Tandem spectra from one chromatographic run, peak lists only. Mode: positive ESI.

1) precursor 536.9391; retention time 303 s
263.1230/100
211.1243/50
129.0759/40
534.3713/30
264.1244/29
169.1110/29
226.1354/27
475.1975/22
120.0538/21
197.1091/20
371.1550/19
70.0296/15
136.0488/14
240.1176/14
389.1763/14
166.0618/14
171.0549/14
245.1124/13
326.1562/13
181.0738/11
84.0479/11
102.0245/10

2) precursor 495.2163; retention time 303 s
495.2159/100
105.0033/77
211.0598/20
439.1506/14
171.0409/10
475.1989/6
478.2114/6
373.1765/6
106.0066/6
440.1557/6
195.0629/5
154.9919/4
212.0641/3
437.1797/3
374.1794/3
419.1700/3
479.2189/2
318.1176/2
493.2061/2
383.0864/2
422.1422/2

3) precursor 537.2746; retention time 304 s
263.1236/100
129.0762/41
211.1251/39
169.1118/35
84.0474/26
70.0295/24
371.1552/22
245.1122/21
217.1137/19
226.1399/19
197.1083/18
389.1765/17
534.3705/15
475.2008/12
166.0625/12
389.2107/12
264.1245/11
136.0510/10
209.0693/10
320.1446/10
535.3664/9
240.1198/9

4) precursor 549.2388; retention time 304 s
475.1992/100
476.2026/40
457.1873/36
493.2102/23
419.1696/21
547.3547/15
437.1804/13
229.1366/12
230.0526/10
401.1617/9
458.1949/8
477.1975/7
365.1373/7
494.2132/6
211.1259/6
420.1729/6
70.0297/4
421.1685/4
438.1915/4
148.9852/4
383.1477/4
478.2010/3

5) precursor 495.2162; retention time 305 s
495.2162/100
105.0036/90
439.1534/18
211.0594/18
106.0068/8
478.2134/6
440.1548/6
373.1751/5
475.1995/4
171.0399/3
154.9923/3
195.0622/3
479.2167/3
212.0618/3
374.1831/3
419.1712/2

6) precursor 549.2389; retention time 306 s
475.1992/100
457.1869/50
230.0516/41
476.1995/30
419.1704/28
212.0395/26
493.2121/18
547.3566/17
437.1814/17
150.0862/14
458.1933/13
401.1580/13
229.1374/12
283.2492/10
477.2002/9
132.0767/9
211.1252/9
420.1718/7
130.9745/6
183.1287/6
383.1459/6
494.2153/5

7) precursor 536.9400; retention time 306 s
263.1220/100
169.1104/35
129.0753/32
226.1360/28
371.1563/22
245.1107/21
70.0287/20
264.1274/20
389.1737/18
181.0745/15
120.0532/14
326.1575/14
197.1089/13
136.0485/13
110.0414/12
535.3616/11
475.2014/11
143.0562/10
217.1139/10
227.0866/10
390.2128/9
181.1122/9

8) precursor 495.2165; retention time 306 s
495.2157/100
105.0035/95
439.1522/21
211.0596/18
440.1537/7
478.2113/6
106.0070/6
373.1749/5
195.0638/4
154.9919/4
475.1971/3
419.1710/3
212.0629/3
479.2162/3
374.1828/2
441.1523/2

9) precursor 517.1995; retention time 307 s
517.1990/100
515.3674/5
475.1978/3
461.1350/3
246.9617/2
462.1352/2
183.1263/2
425.1810/2
129.0749/2
110.0415/2
457.1859/2
155.0597/2
383.1420/2
515.2851/2
419.1808/2
184.0552/1
173.1067/1
411.2025/1
115.0569/1
245.1121/1
130.9754/1
223.0822/1

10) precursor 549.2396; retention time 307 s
475.1984/100
457.1884/66
230.0519/46
229.1377/36
547.3544/33
212.0402/33
476.2011/31
419.1743/30
493.2085/27
183.1274/17
458.1910/17
437.1826/16
150.0877/16
70.0296/14
211.1238/14
401.1568/11
132.0745/10
477.1978/9
420.1788/9
494.2105/8
365.1400/8
263.1249/8

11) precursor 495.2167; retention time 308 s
105.0037/100
495.2159/85
439.1512/40
493.3126/25
211.0581/16
419.1719/14
130.9754/9
401.1586/8
171.0391/7
475.1945/7
437.1842/7
440.1559/7
374.1862/6
129.0741/6
116.0430/6
283.2522/6
478.2092/5
457.1898/5
422.1444/5
148.9871/5
192.0460/5
229.1358/5

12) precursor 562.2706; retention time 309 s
283.2500/100
284.2529/29
489.2148/11
244.0696/4
490.2255/4
433.1852/3
130.9750/3
471.2100/3
120.0513/2
129.0741/2
164.1069/2
472.2105/2
285.2570/2

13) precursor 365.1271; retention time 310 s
365.1257/100
105.0031/20
104.9686/14
130.9728/10
363.2378/10
243.0838/8
120.0563/7
148.9872/7
163.0507/7
109.0727/5
110.0414/5
145.0755/5

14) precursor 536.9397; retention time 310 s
263.1248/100
129.0751/38
169.1100/25
534.3599/23
136.0493/19
389.1760/15
226.1377/14
264.1230/13
197.1101/13
233.1096/12
120.0533/12
535.3719/12
326.1555/11
389.2135/11
497.2730/11
371.1652/10
258.1243/10
373.2128/10
533.3527/10
84.0475/10
229.0830/9
327.1700/9

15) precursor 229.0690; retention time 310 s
105.0037/100
130.9737/20
125.0430/13
77.0034/9
148.9893/7
112.9610/7
181.0780/5
98.9441/5
121.0381/5
168.0571/5

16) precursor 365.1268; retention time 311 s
365.1269/100
105.0046/15
104.9714/10
163.0517/9
97.0700/8
295.1034/7
185.0395/6
244.0855/6
243.0851/6
140.9989/6
363.2744/6

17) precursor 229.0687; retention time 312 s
105.0038/100
130.9747/21
148.9862/15
98.9434/12
95.0182/7
77.0042/7
106.0084/7
181.0790/5
125.0426/4
167.0010/3
112.9618/3
91.0218/3
129.0454/3

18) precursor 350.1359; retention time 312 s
105.0037/100
130.9746/46
148.9875/40
341.0968/22
166.9991/21
208.0531/14
307.1169/14
343.0715/12
106.0073/9
217.0658/9
304.1096/8
323.0826/6
113.0300/6
112.9628/5
347.2448/5
86.0621/5
329.1126/5
167.0586/4
342.0961/4
308.1309/4
295.0740/4
348.2473/4

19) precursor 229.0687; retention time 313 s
105.0037/100
130.9747/17
106.0068/12
77.0046/8
148.9871/7
153.0767/5
181.0751/4
98.9432/4
125.0440/4
143.0589/4
112.9626/3

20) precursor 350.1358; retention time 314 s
105.0038/100
148.9879/48
130.9743/48
307.1181/21
217.0616/17
113.0300/16
166.9982/16
343.0736/14
341.0914/11
323.0865/9
256.0016/9
185.0408/8
208.0554/7
348.2608/6
106.0102/6

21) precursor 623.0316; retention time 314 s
540.0034/100
623.0317/84
477.9849/38
558.0145/32
393.9628/24
475.9890/22
455.9820/21
413.9701/17
331.9436/15
415.9649/14
541.0060/9
289.9304/9
351.9491/8
457.9791/6
620.3818/6
290.9136/5
329.9490/5
395.9584/5
269.9223/5
353.9458/4
311.9340/4
333.9388/4

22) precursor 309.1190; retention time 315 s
309.1183/100
91.0231/17
120.0565/7
165.0429/7
109.0719/7
123.0900/6
176.0372/5

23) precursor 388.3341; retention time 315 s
283.2495/100
132.0751/71
284.2530/24
388.3340/10
114.0625/7
133.0778/6
150.0873/6
88.0438/3
70.0302/3
95.0532/2
285.2545/2
84.0475/2

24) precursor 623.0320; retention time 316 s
540.0033/100
623.0313/85
477.9848/39
558.0149/34
393.9633/26
475.9890/23
455.9818/22
413.9703/16
415.9654/13
331.9424/13
541.0079/10
351.9506/9
289.9300/8
457.9778/8
269.9227/5
373.9553/5
125.9645/5
353.9461/5
395.9594/5
620.3868/5
333.9383/4
311.9350/4

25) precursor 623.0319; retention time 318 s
540.0031/100
623.0303/83
477.9836/38
558.0148/31
393.9631/24
475.9879/21
455.9820/21
413.9695/14
331.9426/14
415.9656/13
351.9500/10
541.0054/10
289.9302/6
457.9774/6
620.3965/6
269.9235/5
353.9453/4
290.9128/4
373.9545/4
333.9375/4
125.9647/4
395.9597/4

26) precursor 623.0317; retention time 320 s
540.0029/100
623.0319/86
477.9843/38
558.0144/33
393.9624/25
475.9884/22
455.9815/20
331.9424/14
413.9699/13
415.9657/13
351.9506/10
541.0070/9
289.9297/7
457.9765/7
620.4000/6
287.9351/5
329.9463/5
353.9454/5
395.9587/5
291.9261/5
290.9157/5
269.9211/4

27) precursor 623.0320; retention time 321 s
540.0035/100
623.0312/88
477.9846/41
558.0138/33
393.9625/23
475.9889/23
455.9826/20
413.9710/16
415.9659/15
331.9430/14
541.0060/10
289.9293/9
351.9523/8
287.9350/6
457.9775/6
290.9144/5
353.9454/5
269.9229/5
291.9252/5
395.9590/5
329.9489/4
333.9375/4

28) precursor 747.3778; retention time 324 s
747.3768/100
568.2829/3
691.3125/3
537.3015/3
211.0599/3
195.0632/3
730.3734/3
518.2821/2
489.2802/2
534.2764/1
353.1486/1
371.1596/1
731.3817/1
584.2581/1
583.2533/1
517.2742/1
315.0937/1
569.2879/1
692.3176/1
519.2833/1
520.2944/1
462.2153/1

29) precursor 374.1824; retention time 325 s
358.1680/100
358.6707/62
374.1827/53
149.0715/48
283.2494/42
365.6788/40
366.1812/26
359.1703/23
349.6661/20
344.1510/20
195.0642/18
350.1681/17
342.1532/13
366.6809/11
346.1500/10
330.1400/9
148.0644/9
346.6512/8
335.6507/8
284.2553/8
328.1404/8
150.0740/7

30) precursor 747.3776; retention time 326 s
747.3770/100
211.0599/3
537.3004/3
568.2862/3
691.3143/3
730.3733/3
195.0639/3
518.2808/2
489.2758/2
353.1468/1
517.2724/1
731.3807/1
692.3162/1
538.3022/1
371.1590/1
534.2762/1
569.2864/1
520.2951/1
583.2549/1
519.2803/1
584.2589/1
535.2824/1

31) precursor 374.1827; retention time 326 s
358.1682/100
374.1820/56
358.6698/47
365.6786/41
283.2490/36
349.6674/25
149.0712/23
359.1696/22
366.1813/21
350.1683/14
344.1549/14
342.1575/12
195.0642/10
346.1506/10
330.1375/9
335.6509/8
366.6836/8
179.0309/7
148.0621/7
150.0745/6
359.6689/6
344.6552/6

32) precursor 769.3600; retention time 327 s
769.3585/100
752.3530/31
751.3476/20
753.3599/16
558.2722/12
754.3516/7
556.2546/6
574.2741/6
590.2640/5
559.2809/3
557.2588/3
515.2174/2
591.2739/2
427.1389/2
544.2606/2
437.1817/2
543.2519/2
411.1606/2
755.3734/2
575.2802/2
767.4456/2
171.0553/2

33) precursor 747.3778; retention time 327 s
747.3775/100
211.0600/4
568.2839/4
195.0633/3
537.2999/3
691.3153/3
518.2829/3
730.3719/2
489.2773/2
534.2791/2
731.3743/2
569.2834/2
371.1569/2
517.2726/1
692.3181/1
538.3022/1
353.1482/1
584.2599/1
535.2840/1
520.2963/1
285.1334/1
583.2532/1

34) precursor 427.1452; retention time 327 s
309.2662/100
427.1452/46
310.2694/22
324.3147/12
311.2717/3
109.0708/3
132.0760/2

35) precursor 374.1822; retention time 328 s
358.1695/100
283.2488/65
365.6792/49
374.1806/46
358.6713/45
359.1680/33
149.0720/32
366.1818/28
349.6651/19
284.2537/18
195.0621/17
121.0354/11
350.1692/10
344.1511/10
343.1590/9
179.0277/9
319.1226/8
344.6536/8
211.0619/8
342.1559/8
372.3333/8
145.0778/7

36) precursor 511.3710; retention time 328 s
509.3104/100
252.0703/56
224.0737/51
206.0623/48
178.0642/42
234.0594/32
309.2661/16
311.2812/14
244.1498/8
161.0353/8
235.0633/8
207.0655/8
133.0385/8
364.2007/7
189.0329/7
155.0572/7
179.0683/7
235.0421/7
136.0491/7
183.1273/6
163.0528/6
135.0540/5

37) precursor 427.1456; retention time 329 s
309.2668/100
427.1444/67
310.2706/22
324.3159/9
325.3136/3
105.0031/3
311.2776/3
109.0730/3
121.0755/2
97.0715/2
132.0750/2

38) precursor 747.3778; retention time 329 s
747.3778/100
427.1461/9
691.3158/6
730.3717/5
195.0641/4
537.2963/4
211.0584/4
518.2786/4
263.1227/4
360.1853/4
569.2874/3
538.3052/3
568.2812/3
534.2769/3
341.1437/3
371.1581/3
311.2822/2
70.0304/2
341.2586/2
729.3604/2
489.2826/2
692.3245/2

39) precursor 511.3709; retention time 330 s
509.3098/100
206.0619/71
252.0700/53
224.0745/52
311.2820/45
178.0645/42
234.0582/34
253.0741/16
161.0368/13
207.0675/11
365.2098/10
364.2023/10
309.2649/10
163.0498/9
283.2490/8
312.2852/8
136.0504/8
179.0679/7
244.1508/7
336.2063/7
235.0591/7
225.0769/6

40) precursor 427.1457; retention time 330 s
309.2669/100
427.1448/84
310.2710/19
95.0532/5
324.3156/4
97.0717/3
121.0755/3
83.0533/3
99.0108/3
149.1056/2
215.1196/2
311.2754/2
106.0065/2
325.3182/2
86.0627/2
129.0763/2

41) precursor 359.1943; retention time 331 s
195.0634/100
138.9949/76
162.0799/42
343.1619/40
153.0128/39
133.0749/17
161.0727/15
196.0665/15
193.0487/13
179.0311/12
147.0562/11
139.9979/8
344.1653/8
180.0379/6
167.0289/6
105.0398/6
167.0661/5
154.0164/5
119.0580/5
163.0848/5
110.9970/4
109.0354/4

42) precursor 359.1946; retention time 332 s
195.0636/100
138.9956/77
153.0126/43
162.0802/42
343.1622/41
161.0725/16
133.0751/15
196.0670/14
193.0472/13
147.0551/11
179.0307/11
344.1664/10
180.0377/9
139.9986/8
167.0291/6
105.0402/6
163.0838/6
167.0665/6
197.0606/5
154.0154/5
359.1899/5
119.0570/5

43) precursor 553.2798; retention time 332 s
358.1870/100
359.1905/29
343.1636/18
360.1881/7
195.0635/5
344.1670/5
551.2812/2
536.2921/2

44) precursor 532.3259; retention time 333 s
311.2818/100
312.2865/25
529.3698/21
532.3261/20
421.2148/18
169.1101/17
84.0488/16
263.1249/15
102.0596/13
226.1394/10
120.0521/9
70.0288/8
171.0534/8
129.0772/8
530.3579/7
195.1032/6
72.0454/6
240.1193/6
470.2661/6

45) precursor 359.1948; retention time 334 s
195.0635/100
138.9952/79
153.0127/45
162.0804/45
343.1629/37
161.0723/22
133.0744/20
196.0667/14
179.0305/14
193.0478/12
147.0555/10
344.1654/10
139.9996/9
110.9971/8
105.0393/8
180.0388/7
163.0844/7
167.0302/7
167.0663/6
119.0572/5
109.0360/5
315.1305/5

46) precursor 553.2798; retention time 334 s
358.1864/100
359.1901/29
343.1634/19
360.1873/7
195.0633/5
344.1648/4
229.1365/2

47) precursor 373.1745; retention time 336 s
195.0634/100
138.9953/46
153.0125/38
162.0805/36
373.1732/27
161.0718/19
178.0767/18
149.0716/18
133.0743/16
196.0675/13
177.0695/11
179.0839/11
193.0475/10
191.0857/8
181.0460/8
180.0377/8
167.0302/8
209.0442/8
105.0400/7
119.0575/7
147.0554/7
167.0654/6

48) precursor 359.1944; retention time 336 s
195.0638/100
138.9944/64
343.1601/59
153.0128/43
162.0804/37
344.1661/23
179.0322/21
161.0728/19
133.0759/17
150.9953/11
196.0663/10
193.0486/9
340.3484/9
105.0405/8
131.0593/8
359.1911/8
110.9972/7
130.9745/7
194.0514/7
315.1288/6
147.0547/6
155.0064/6

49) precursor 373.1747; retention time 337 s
195.0634/100
138.9953/53
153.0124/43
162.0805/38
373.1741/27
161.0730/25
149.0716/19
196.0680/17
178.0768/16
133.0746/15
179.0842/15
193.0478/13
177.0686/13
181.0465/12
150.0783/9
167.0302/7
147.0553/7
209.0446/7
139.9985/6
191.0315/6
191.0860/6
119.0582/6

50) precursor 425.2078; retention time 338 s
425.2074/100
365.1858/61
281.1218/27
105.0026/17
309.2663/13
366.1829/12
207.0426/11
148.9886/9
369.1388/9
70.0306/8
130.9720/8
211.1275/7
311.2866/7
367.0903/5
309.1173/5

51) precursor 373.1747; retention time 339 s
195.0633/100
138.9955/50
153.0127/38
162.0802/35
373.1741/27
161.0723/24
149.0715/18
178.0761/18
196.0682/17
133.0740/15
179.0842/14
177.0680/12
145.0760/11
119.0569/10
193.0464/10
181.0455/9
147.0555/8
150.0783/8
191.0315/8
159.0929/7
209.0439/7
191.0859/6

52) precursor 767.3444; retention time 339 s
395.1574/100
396.1609/25
398.2376/13
397.1585/7
413.1691/3
399.2411/3

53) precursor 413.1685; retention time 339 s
283.2504/100
284.2530/19
297.2653/18
311.2843/6
132.0753/4
119.0603/3

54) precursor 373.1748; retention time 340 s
195.0635/100
138.9952/55
153.0125/44
145.0764/43
162.0806/38
119.0571/28
373.1737/25
161.0725/23
159.0931/19
196.0679/18
149.0713/17
133.0744/17
178.0769/14
179.0854/12
177.0684/12
117.0417/11
181.0457/10
193.0478/8
86.0275/8
147.0555/8
191.0855/8
150.0792/8

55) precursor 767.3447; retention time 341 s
395.1575/100
398.2379/86
396.1603/26
399.2414/18
397.1559/6
413.1697/3

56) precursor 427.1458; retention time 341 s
427.1447/100
311.2830/10
425.2080/4
309.2678/2
118.0578/2
333.0616/2
86.0618/1
358.1908/1
197.1031/1
312.2794/1
147.0913/1
152.0463/1
95.0546/1

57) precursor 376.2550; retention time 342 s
145.0758/100
119.0573/66
159.0932/40
117.0411/26
131.0591/15
146.0789/14
86.0275/13
120.0609/7
160.0964/6
376.2525/6
185.1114/6
143.0606/5
91.0220/4
157.0771/4
129.0430/3
171.0941/3
358.1840/2
118.0437/2
138.0645/2
133.0743/2

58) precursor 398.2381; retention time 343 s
398.2376/100
283.2485/4
396.2207/3
396.1565/2
157.0775/2
297.2689/2
105.0023/1
70.0313/1
123.0887/1
143.0606/1
395.1591/1

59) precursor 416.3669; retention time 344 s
311.2829/100
132.0756/82
312.2858/28
416.3656/15
114.0627/11
133.0790/7
150.0874/6
88.0431/6
313.2891/4
283.2498/3
70.0307/3

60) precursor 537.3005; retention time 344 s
537.2994/100
520.2978/45
521.3002/13
211.0605/10
195.0633/9
481.2380/9
497.2744/7
363.1621/5
307.0975/4
522.3025/4
340.3105/4
255.1224/4
464.2377/4
326.2123/3
373.1743/3
534.3394/3
449.2063/3
285.0780/3
105.0043/3
535.3351/3
283.2475/2
311.2833/2

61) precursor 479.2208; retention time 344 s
105.0036/100
195.0636/93
245.0466/54
138.9953/32
301.1131/21
153.0121/19
196.0667/18
162.0807/11
246.0508/11
230.0220/10
106.0069/9
161.0718/9
229.0685/8
251.0297/7
227.0341/6
193.0479/6
133.0750/5
308.1023/5
197.0603/5
364.1652/5
252.0355/5
163.0866/4

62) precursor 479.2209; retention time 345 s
105.0035/100
195.0637/80
245.0470/49
138.9954/26
301.1127/18
153.0130/17
196.0672/13
162.0800/12
230.0226/11
246.0496/9
161.0729/9
106.0070/8
229.0685/7
302.1158/5
133.0744/5
193.0480/5
251.0316/4
197.0598/4
163.0862/3
139.9993/3
329.1849/3
227.0364/3

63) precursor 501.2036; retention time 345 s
501.2017/100
105.0022/19
498.2829/17
499.2848/10
395.1581/9
105.0398/7
195.0612/6
150.0837/6
197.0633/5
132.0753/5
246.0537/4
117.0399/4
93.0374/4

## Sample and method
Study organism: Skin microbe isolates
MS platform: impact HD
Preparation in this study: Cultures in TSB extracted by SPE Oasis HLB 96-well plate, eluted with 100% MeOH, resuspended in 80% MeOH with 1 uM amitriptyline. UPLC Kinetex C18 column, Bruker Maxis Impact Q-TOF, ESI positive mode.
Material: culture extract of skin isolate
Setting: human skin isolate
Medium: TSB
Extract: SPE HLB, 100% MeOH elution
Study: Human Skin Microbiome Isolates
